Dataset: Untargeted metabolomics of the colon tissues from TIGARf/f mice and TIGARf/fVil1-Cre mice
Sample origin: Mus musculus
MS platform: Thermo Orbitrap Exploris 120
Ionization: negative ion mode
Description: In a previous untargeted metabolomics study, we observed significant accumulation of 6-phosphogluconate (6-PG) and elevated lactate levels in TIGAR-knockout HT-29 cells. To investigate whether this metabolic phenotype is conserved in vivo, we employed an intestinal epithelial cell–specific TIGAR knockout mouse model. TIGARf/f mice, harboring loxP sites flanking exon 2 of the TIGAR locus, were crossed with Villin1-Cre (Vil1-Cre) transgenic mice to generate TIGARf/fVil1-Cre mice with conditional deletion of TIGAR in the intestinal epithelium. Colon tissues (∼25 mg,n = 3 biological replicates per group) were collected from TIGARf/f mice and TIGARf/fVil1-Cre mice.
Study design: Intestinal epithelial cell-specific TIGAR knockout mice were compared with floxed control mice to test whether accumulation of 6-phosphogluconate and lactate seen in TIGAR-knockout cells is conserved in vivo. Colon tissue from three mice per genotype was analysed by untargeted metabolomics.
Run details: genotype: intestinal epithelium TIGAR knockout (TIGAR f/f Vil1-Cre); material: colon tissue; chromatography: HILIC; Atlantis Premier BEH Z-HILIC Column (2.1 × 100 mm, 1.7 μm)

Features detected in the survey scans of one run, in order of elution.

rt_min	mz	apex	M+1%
1.93	173.0091	1.3e6	-
1.93	146.9660	8.2e5	-
1.93	165.0768	7.2e5	-
1.93	267.0829	7.2e5	-
1.93	74.9353	5.2e5	-
1.93	112.9881	4.4e5	-
1.93	142.9986	1.1e6	-
1.93	701.4051	7.7e5	-
1.93	134.0473	4.8e5	-
1.93	122.9758	4.0e5	-
1.94	676.4199	3.9e5	-
1.94	99.0088	1.0e6	6
1.95	573.1101	1.0e6	25
1.95	129.0194	6.1e5	-
1.95	147.0299	6.0e5	-
1.95	825.2179	5.6e5	35
1.95	135.0310	1.7e6	7
1.95	74.8238	1.4e6	-
1.96	881.4696	3.3e6	49
1.96	268.0707	1.3e6	10
1.96	165.0768	1.1e6	-
1.96	557.1362	3.3e6	22
1.96	142.9986	1.1e6	8
1.96	330.0692	1.1e6	-
1.96	173.0091	1.1e6	-
1.96	128.0353	6.2e5	-
1.96	74.9353	5.5e5	-
1.96	220.0285	3.5e5	-
1.97	168.9894	1.2e6	-
1.97	88.0404	1.1e6	6
1.97	676.3845	8.7e5	-
1.97	203.0866	5.8e5	-
1.97	179.0561	4.1e5	-
1.97	847.1987	8.1e5	-
1.98	352.0505	2.1e6	-
1.98	349.0759	1.4e6	16
1.98	165.0768	1.0e6	9
1.98	166.0543	5.1e5	-
1.98	74.0247	5.0e5	-
1.98	639.1397	4.0e5	31
